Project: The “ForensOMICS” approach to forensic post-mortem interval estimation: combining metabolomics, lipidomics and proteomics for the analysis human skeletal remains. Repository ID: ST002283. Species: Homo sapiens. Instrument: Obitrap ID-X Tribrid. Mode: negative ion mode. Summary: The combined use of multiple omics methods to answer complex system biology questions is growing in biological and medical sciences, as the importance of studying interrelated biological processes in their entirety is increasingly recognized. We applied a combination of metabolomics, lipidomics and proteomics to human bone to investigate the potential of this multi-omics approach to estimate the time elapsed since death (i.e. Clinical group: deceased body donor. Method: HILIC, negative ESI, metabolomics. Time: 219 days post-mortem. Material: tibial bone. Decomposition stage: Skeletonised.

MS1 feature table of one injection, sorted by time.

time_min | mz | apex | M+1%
2.41 | 750.123 | 4.9e4 | -
2.41 | 419.335 | 4.7e4 | 33
2.41 | 603.406 | 4.5e4 | -
2.41 | 435.346 | 3.5e4 | -
2.41 | 479.371 | 3.4e4 | -
2.41 | 774.375 | 3.1e4 | -
2.41 | 849.109 | 3.1e4 | -
2.41 | 740.435 | 3.0e4 | -
2.41 | 699.378 | 2.8e4 | -
2.42 | 522.326 | 7.4e4 | 32
2.42 | 506.331 | 5.0e4 | -
2.42 | 751.124 | 4.4e4 | 51
2.42 | 1038.066 | 3.5e4 | 122
2.42 | 501.391 | 2.8e4 | -
2.43 | 566.344 | 8.7e4 | 35
2.43 | 443.347 | 2.9e4 | -
2.43 | 593.450 | 2.8e4 | -
2.44 | 452.276 | 7.2e4 | 29
2.44 | 614.396 | 2.9e4 | -
2.45 | 463.287 | 5.3e4 | -
2.45 | 489.320 | 4.8e4 | -
2.45 | 471.346 | 3.4e4 | -
2.46 | 639.409 | 1.1e5 | -
2.46 | 576.428 | 9.8e4 | 37
2.46 | 411.346 | 7.0e4 | 30
2.47 | 779.550 | 3.4e4 | -
2.48 | 459.204 | 1.6e5 | 34
2.48 | 479.328 | 7.2e4 | -
2.48 | 478.292 | 6.9e4 | -
2.48 | 549.235 | 5.7e4 | -
2.48 | 422.325 | 4.5e4 | -
2.48 | 491.248 | 3.6e4 | -
2.48 | 763.443 | 3.4e4 | 72
2.48 | 672.415 | 3.0e4 | -
2.49 | 519.171 | 3.7e4 | -
2.49 | 617.382 | 3.3e4 | -
2.49 | 523.434 | 3.2e4 | -
2.50 | 487.344 | 8.5e4 | 30
2.50 | 573.450 | 6.9e4 | -
2.50 | 465.301 | 6.1e4 | -
2.50 | 640.413 | 5.1e4 | -
2.50 | 461.325 | 3.7e4 | 40
2.50 | 701.282 | 2.9e4 | -
2.51 | 355.320 | 1.1e5 | 27
2.51 | 445.258 | 1.0e5 | -
2.51 | 581.451 | 4.9e4 | 54
2.51 | 671.381 | 3.9e4 | -
2.51 | 456.251 | 3.0e4 | -
2.51 | 697.407 | 3.0e4 | -
2.52 | 701.162 | 7.6e4 | 53
2.52 | 353.141 | 3.6e4 | -
2.52 | 1010.052 | 3.6e4 | -
2.52 | 637.393 | 3.0e4 | -
2.52 | 445.330 | 3.0e4 | -
2.53 | 553.034 | 5.0e4 | -
2.53 | 547.401 | 4.7e4 | -
2.53 | 551.466 | 4.2e4 | -
2.53 | 665.446 | 3.4e4 | -
2.54 | 559.344 | 1.1e5 | -
2.54 | 503.409 | 8.0e4 | 46
2.54 | 406.013 | 6.8e4 | 50
2.54 | 616.413 | 4.3e4 | -
2.54 | 775.387 | 3.5e4 | -
2.54 | 629.422 | 3.1e4 | -
2.54 | 596.494 | 2.9e4 | -
2.54 | 489.284 | 2.9e4 | -
2.54 | 552.347 | 2.8e4 | -
2.54 | 548.400 | 2.7e4 | -
2.55 | 623.432 | 9.8e4 | 41
2.55 | 684.338 | 4.5e4 | -
2.55 | 566.177 | 4.3e4 | -
2.55 | 408.010 | 3.6e4 | -
2.55 | 577.227 | 2.7e4 | -
2.56 | 451.309 | 6.8e4 | -
2.56 | 467.318 | 5.0e4 | -
2.56 | 611.505 | 2.9e4 | -
2.57 | 663.164 | 6.6e4 | 51
2.57 | 595.491 | 4.4e4 | -
2.57 | 581.422 | 3.5e4 | -
2.57 | 539.159 | 3.1e4 | -
2.58 | 475.287 | 7.5e4 | 32
2.58 | 499.362 | 5.7e4 | 48
2.58 | 379.156 | 4.6e4 | 23
2.58 | 761.146 | 4.6e4 | 67
2.58 | 382.330 | 4.2e4 | -
2.58 | 498.215 | 3.6e4 | 36
2.58 | 650.866 | 2.8e4 | -
2.58 | 719.384 | 2.8e4 | -
2.59 | 374.210 | 6.1e4 | -
2.59 | 506.289 | 6.0e4 | 32
2.59 | 526.350 | 3.3e4 | -
2.59 | 381.335 | 3.1e4 | -
2.60 | 598.128 | 6.8e4 | 38
2.60 | 656.822 | 3.7e4 | -
2.60 | 580.359 | 3.7e4 | -
2.61 | 615.409 | 8.8e4 | -
2.61 | 372.274 | 4.3e4 | -
2.61 | 602.444 | 3.6e4 | -
2.61 | 384.238 | 3.4e4 | -
2.61 | 769.494 | 3.2e4 | -
2.61 | 793.565 | 2.9e4 | -
2.61 | 479.119 | 2.8e4 | -
2.62 | 401.229 | 7.6e4 | -
2.62 | 491.338 | 6.9e4 | 21
2.62 | 353.182 | 5.6e4 | -
2.62 | 525.377 | 4.0e4 | -
2.62 | 663.408 | 2.8e4 | -
2.63 | 563.285 | 9.2e4 | 37
2.63 | 419.351 | 7.8e4 | 35
2.63 | 795.614 | 6.2e4 | 46
2.63 | 677.262 | 4.8e4 | 55
2.63 | 477.122 | 4.6e4 | -
2.63 | 610.456 | 4.3e4 | -
2.63 | 553.256 | 3.5e4 | -
2.63 | 362.289 | 3.3e4 | -
2.63 | 747.424 | 2.7e4 | -
2.64 | 580.275 | 4.0e4 | -
2.64 | 531.328 | 3.8e4 | -
2.64 | 485.067 | 3.7e4 | 69
2.65 | 648.391 | 5.6e4 | 49
2.65 | 560.347 | 4.5e4 | -
2.65 | 433.330 | 4.3e4 | -
2.66 | 609.453 | 9.3e4 | -
2.66 | 503.375 | 8.6e4 | 40
2.66 | 731.329 | 4.1e4 | 43
2.66 | 549.450 | 3.7e4 | -
2.66 | 475.362 | 3.0e4 | -
2.66 | 695.439 | 2.8e4 | -
2.66 | 721.126 | 2.8e4 | -
2.67 | 653.447 | 6.4e4 | 44
2.67 | 655.454 | 3.5e4 | 50
2.67 | 953.687 | 2.9e4 | 68
2.70 | 772.374 | 8.6e4 | -
2.70 | 734.485 | 7.7e4 | 42
2.70 | 824.142 | 4.1e4 | -
2.70 | 979.550 | 3.3e4 | 61
2.70 | 414.263 | 2.9e4 | -
2.71 | 807.152 | 1.0e5 | 70
2.71 | 731.154 | 7.3e4 | 66
2.71 | 726.384 | 5.7e4 | -
2.71 | 921.129 | 4.7e4 | 76
2.71 | 577.372 | 4.0e4 | -
2.71 | 748.144 | 4.0e4 | 58
2.71 | 446.261 | 3.3e4 | -
2.71 | 683.311 | 2.9e4 | -
2.71 | 793.440 | 2.9e4 | -
2.71 | 499.398 | 2.8e4 | -
2.71 | 534.282 | 2.8e4 | -
2.72 | 1045.073 | 6.9e4 | 118
2.72 | 491.227 | 3.8e4 | -
2.72 | 663.456 | 3.7e4 | -
2.72 | 783.509 | 3.1e4 | 60
2.73 | 1010.554 | 1.4e5 | -
2.73 | 697.486 | 4.6e4 | -
2.73 | 875.139 | 3.8e4 | -
2.73 | 825.143 | 3.6e4 | 77
2.73 | 987.050 | 3.1e4 | -
2.73 | 797.123 | 3.0e4 | 64
2.73 | 383.144 | 2.9e4 | -
2.74 | 572.324 | 7.5e4 | -
2.75 | 477.302 | 1.1e5 | 30
2.75 | 448.318 | 7.3e4 | -
2.75 | 547.434 | 6.0e4 | -
2.75 | 1046.577 | 3.3e4 | -
2.76 | 531.367 | 1.1e5 | 32
2.76 | 781.439 | 5.1e4 | 74
2.76 | 1099.608 | 3.2e4 | -
2.76 | 735.450 | 2.8e4 | 61
2.77 | 1004.544 | 3.3e4 | -
2.77 | 473.305 | 2.9e4 | -
2.79 | 1010.052 | 1.4e5 | 57
2.79 | 657.434 | 1.2e5 | 39
2.79 | 416.282 | 1.0e5 | -
2.79 | 403.321 | 9.0e4 | 30
2.79 | 636.370 | 4.9e4 | 58
2.79 | 384.873 | 4.8e4 | -
2.79 | 669.433 | 4.8e4 | 65
2.79 | 1011.557 | 4.1e4 | -
2.79 | 380.861 | 3.9e4 | -
2.79 | 988.984 | 3.5e4 | -
2.79 | 765.536 | 3.1e4 | -
2.79 | 579.472 | 2.9e4 | -
2.79 | 488.321 | 2.9e4 | -
2.80 | 679.462 | 1.6e5 | 42
2.80 | 568.360 | 1.1e5 | -
2.80 | 521.081 | 9.3e4 | 50
2.80 | 606.321 | 6.4e4 | -
2.80 | 561.301 | 5.5e4 | -
2.80 | 677.508 | 4.6e4 | -
2.80 | 689.392 | 4.6e4 | -
2.80 | 805.567 | 3.7e4 | 61
2.80 | 993.589 | 3.4e4 | -
2.80 | 581.047 | 3.0e4 | -
2.80 | 548.438 | 2.8e4 | -
2.80 | 400.305 | 2.7e4 | -
2.81 | 730.436 | 1.4e5 | -
2.81 | 420.321 | 1.0e5 | -
2.81 | 439.377 | 9.2e4 | 35
2.81 | 561.377 | 9.1e4 | 34
2.81 | 533.290 | 8.4e4 | -
2.81 | 673.396 | 7.7e4 | -
2.81 | 519.370 | 7.1e4 | -
2.81 | 642.375 | 5.8e4 | -
2.81 | 989.548 | 5.3e4 | -
2.81 | 586.399 | 3.9e4 | -
2.81 | 375.147 | 3.1e4 | -
2.82 | 569.334 | 1.5e5 | -
2.82 | 587.505 | 1.3e5 | 48
2.82 | 439.282 | 1.3e5 | -
2.82 | 511.173 | 1.3e5 | 38
2.82 | 455.351 | 1.2e5 | 27
2.82 | 497.325 | 1.2e5 | 49
2.82 | 648.368 | 1.0e5 | 55
2.82 | 501.356 | 8.9e4 | 35
2.82 | 783.593 | 8.8e4 | 66
2.82 | 353.162 | 8.8e4 | -
2.82 | 511.471 | 8.8e4 | -
2.82 | 596.498 | 8.3e4 | 45
2.82 | 684.453 | 7.8e4 | -
2.82 | 523.339 | 7.2e4 | -
2.82 | 797.577 | 7.0e4 | 54
2.82 | 371.315 | 6.8e4 | -
2.82 | 1111.002 | 6.3e4 | -
2.82 | 381.335 | 6.1e4 | -
2.82 | 581.451 | 5.9e4 | -
2.82 | 625.447 | 5.7e4 | -
2.82 | 607.382 | 5.6e4 | 49
2.82 | 613.390 | 5.3e4 | 54
2.82 | 594.393 | 5.0e4 | -
2.82 | 523.307 | 4.7e4 | -
2.82 | 572.342 | 4.6e4 | -
2.82 | 655.440 | 4.6e4 | -
2.82 | 583.437 | 4.3e4 | -
2.82 | 409.289 | 4.2e4 | -
2.82 | 377.300 | 4.1e4 | -
2.82 | 686.426 | 4.1e4 | -
2.82 | 586.323 | 3.8e4 | -
2.82 | 807.580 | 3.7e4 | -
2.82 | 779.550 | 3.6e4 | -
2.82 | 647.381 | 3.4e4 | -
2.82 | 405.335 | 3.0e4 | -
2.82 | 833.598 | 2.9e4 | -
2.82 | 611.468 | 2.9e4 | -
2.82 | 607.464 | 2.8e4 | -
2.83 | 390.890 | 1.3e5 | -
2.83 | 640.402 | 9.7e4 | -
2.83 | 411.268 | 8.8e4 | -
2.83 | 1005.566 | 8.6e4 | 69
2.83 | 772.483 | 7.9e4 | -
2.83 | 564.263 | 7.2e4 | -
2.83 | 423.144 | 5.8e4 | -
2.83 | 463.377 | 5.3e4 | -
2.83 | 463.325 | 5.3e4 | -
2.83 | 1023.562 | 5.1e4 | -
2.83 | 519.307 | 4.9e4 | -
2.83 | 634.342 | 4.8e4 | 37
2.83 | 559.305 | 4.7e4 | -
2.83 | 859.532 | 4.6e4 | -
2.83 | 601.276 | 4.3e4 | -
2.83 | 901.709 | 3.8e4 | 80
2.83 | 487.341 | 3.7e4 | -
2.83 | 375.255 | 3.2e4 | -
2.83 | 413.266 | 3.2e4 | -
2.83 | 1017.562 | 3.2e4 | -
2.83 | 474.156 | 3.1e4 | -
2.83 | 780.560 | 3.0e4 | -
2.83 | 371.064 | 2.9e4 | -
2.83 | 589.445 | 2.9e4 | -
2.83 | 468.895 | 2.9e4 | -
2.83 | 457.367 | 2.7e4 | -
2.83 | 599.466 | 2.7e4 | -
2.84 | 527.303 | 1.5e5 | -
2.84 | 573.450 | 1.2e5 | 47
2.84 | 405.302 | 1.1e5 | 27
2.84 | 440.283 | 8.0e4 | -
2.84 | 374.130 | 7.5e4 | -
2.84 | 461.361 | 7.3e4 | 40
2.84 | 683.420 | 7.2e4 | 62
2.84 | 600.373 | 7.0e4 | 59
2.84 | 805.620 | 6.2e4 | 77
2.84 | 692.537 | 6.2e4 | 45
2.84 | 439.352 | 6.2e4 | -
2.84 | 618.351 | 6.2e4 | 38
2.84 | 452.860 | 6.1e4 | -
2.84 | 373.043 | 5.8e4 | -
2.84 | 797.524 | 5.5e4 | 66
2.84 | 536.349 | 5.5e4 | -
2.84 | 467.408 | 5.2e4 | -
2.84 | 353.304 | 5.2e4 | -
2.84 | 505.334 | 5.1e4 | -
2.84 | 591.325 | 4.8e4 | -
2.84 | 366.086 | 4.6e4 | -
2.84 | 477.156 | 4.3e4 | -
2.84 | 551.466 | 4.3e4 | -
2.84 | 705.478 | 4.2e4 | -
2.84 | 764.576 | 4.0e4 | -
2.84 | 659.313 | 4.0e4 | -
2.84 | 1022.564 | 3.6e4 | -
2.84 | 995.538 | 3.4e4 | 81
2.84 | 1024.062 | 3.1e4 | -
2.84 | 644.445 | 3.0e4 | -
2.84 | 511.332 | 3.0e4 | -
2.84 | 599.326 | 2.9e4 | -
2.84 | 562.305 | 2.9e4 | -
2.84 | 607.323 | 2.9e4 | -
2.84 | 569.362 | 2.8e4 | -
2.84 | 471.156 | 2.8e4 | -
2.84 | 528.288 | 2.7e4 | -
2.84 | 508.443 | 2.7e4 | -
2.85 | 503.372 | 1.6e5 | 38
2.85 | 675.387 | 1.0e5 | -
2.85 | 526.864 | 8.4e4 | -
2.85 | 775.180 | 7.2e4 | 56
2.85 | 438.287 | 6.8e4 | -
2.85 | 989.047 | 5.8e4 | -
2.85 | 480.307 | 4.9e4 | -
2.85 | 402.262 | 4.8e4 | -
2.85 | 400.094 | 4.7e4 | -
2.85 | 441.279 | 4.1e4 | -
2.85 | 471.378 | 4.1e4 | -
2.85 | 608.319 | 3.6e4 | -
2.85 | 713.472 | 3.5e4 | -
2.85 | 459.382 | 3.3e4 | -
2.85 | 627.365 | 3.2e4 | -
2.85 | 551.357 | 2.8e4 | -
2.85 | 1092.989 | 2.7e4 | -
2.86 | 483.326 | 8.9e4 | 44
2.86 | 613.488 | 4.3e4 | -
2.86 | 625.259 | 4.2e4 | -
2.86 | 580.528 | 3.9e4 | -
2.86 | 877.658 | 3.3e4 | -
2.86 | 718.363 | 3.0e4 | -
2.86 | 425.304 | 2.8e4 | -
2.86 | 431.351 | 2.8e4 | -
2.86 | 519.388 | 2.7e4 | -
2.87 | 559.482 | 1.0e5 | 53
2.87 | 633.340 | 8.0e4 | -
2.87 | 908.513 | 6.0e4 | 80
2.87 | 847.470 | 5.4e4 | 58
2.87 | 594.852 | 5.2e4 | -
2.87 | 528.306 | 5.0e4 | -
2.87 | 685.449 | 4.8e4 | -
2.87 | 773.484 | 4.7e4 | -
2.87 | 821.597 | 3.6e4 | -
2.87 | 370.158 | 3.4e4 | -
2.87 | 537.199 | 3.3e4 | -
2.87 | 586.357 | 2.9e4 | -
2.88 | 380.270 | 1.5e5 | -
2.88 | 683.449 | 1.2e5 | -
2.88 | 660.398 | 1.0e5 | 46
2.88 | 563.502 | 9.5e4 | 39
2.88 | 691.534 | 8.8e4 | -
2.88 | 481.424 | 8.4e4 | 38
2.88 | 727.607 | 8.4e4 | 59
2.88 | 570.337 | 8.2e4 | -
2.88 | 653.461 | 7.0e4 | -
2.88 | 763.573 | 6.6e4 | -
2.88 | 617.475 | 6.5e4 | -
2.88 | 422.111 | 6.1e4 | -
2.88 | 494.150 | 5.7e4 | -
2.88 | 710.469 | 5.7e4 | -
2.88 | 676.390 | 5.5e4 | 53
2.88 | 396.257 | 5.4e4 | -
2.88 | 595.256 | 5.4e4 | -
2.88 | 732.438 | 5.3e4 | 39
2.88 | 469.127 | 5.2e4 | -
2.88 | 404.289 | 5.1e4 | -
2.88 | 431.190 | 4.8e4 | -
2.88 | 590.279 | 4.4e4 | -
2.88 | 713.127 | 4.2e4 | -
2.88 | 644.380 | 4.1e4 | -
2.88 | 575.431 | 3.9e4 | -
2.88 | 443.314 | 3.7e4 | -
2.88 | 674.398 | 3.7e4 | -
2.88 | 612.388 | 3.6e4 | -
2.88 | 367.320 | 3.5e4 | -
2.88 | 635.471 | 3.5e4 | -
2.88 | 477.322 | 3.2e4 | -
2.89 | 617.352 | 1.5e5 | -
2.89 | 499.341 | 1.3e5 | 34
2.89 | 489.320 | 1.3e5 | 42
2.89 | 641.374 | 9.3e4 | -
2.89 | 785.608 | 8.5e4 | 73
2.89 | 1131.580 | 7.7e4 | 70
2.89 | 688.389 | 6.1e4 | -
2.89 | 638.386 | 5.8e4 | -
2.89 | 379.177 | 4.7e4 | -
2.89 | 434.325 | 4.5e4 | 37
2.89 | 397.087 | 4.4e4 | -
2.89 | 909.516 | 3.9e4 | -
2.89 | 464.833 | 3.7e4 | 91
2.89 | 495.151 | 3.5e4 | -
2.89 | 433.330 | 3.4e4 | -
2.89 | 705.370 | 3.4e4 | -
2.89 | 493.424 | 3.2e4 | -
2.89 | 545.467 | 3.0e4 | -
2.90 | 553.354 | 8.8e4 | -
2.90 | 527.286 | 7.8e4 | -
2.90 | 604.459 | 7.7e4 | -
2.90 | 547.482 | 6.6e4 | 30
